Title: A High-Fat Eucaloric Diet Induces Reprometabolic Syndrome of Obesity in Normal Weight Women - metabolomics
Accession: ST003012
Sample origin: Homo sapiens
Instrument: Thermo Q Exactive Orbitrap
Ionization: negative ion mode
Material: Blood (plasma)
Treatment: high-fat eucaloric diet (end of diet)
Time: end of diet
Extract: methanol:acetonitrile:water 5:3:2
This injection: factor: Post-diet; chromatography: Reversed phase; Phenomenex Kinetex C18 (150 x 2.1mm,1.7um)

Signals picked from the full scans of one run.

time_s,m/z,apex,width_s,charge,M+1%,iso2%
111,367.032,8.2e5,4,1,21,14
112,127.000,2.6e6,7,-,-,-
112,307.065,1.8e6,5,1,9,8
112,377.022,1.6e6,3,1,20,14
112,301.041,9.8e5,4,1,9,-
112,339.003,9.1e5,5,1,24,-
112,261.060,8.1e5,6,-,-,-
112,359.066,5.7e5,7,-,-,-
112,503.109,5.2e5,4,-,-,-
112,121.028,1.3e6,4,1,9,-
112,76.969,7.3e5,5,-,-,-
112,146.024,6.0e5,4,-,-,-
112,112.984,4.6e6,22,-,-,-
112,265.148,4.5e6,2,1,15,4
112,83.024,4.1e6,6,-,-,-
112,136.050,5.4e5,4,-,-,-
112,239.078,9.8e7,4,1,4,7
112,285.083,8.4e7,4,1,9,7
112,299.099,4.1e7,4,1,10,7
112,240.077,6.7e6,5,1,22,5
112,443.142,5.4e6,3,1,30,14
112,275.055,3.7e6,5,1,5,38
112,127.000,2.8e6,15,-,-,-
112,297.153,2.4e6,2,1,15,3
112,221.067,2.2e6,5,1,6,7
112,267.073,1.2e6,4,-,-,-
112,277.185,6.8e5,2,1,16,-
112,86.023,5.9e5,30,-,-,-
113,321.081,4.4e5,5,1,14,-
113,302.074,6.8e5,5,-,-,-
113,275.169,6.5e5,2,1,17,-
114,144.044,3.0e6,3,1,11,-
114,540.331,2.7e6,6,1,30,-
114,554.347,1.4e6,7,1,30,6
114,218.024,5.6e5,2,-,-,-
114,279.164,5.2e5,2,-,-,-
114,311.169,6.5e6,2,1,18,5
114,254.001,3.2e6,2,1,9,60
114,309.174,1.1e6,2,1,12,-
114,165.040,1.0e6,2,-,-,-
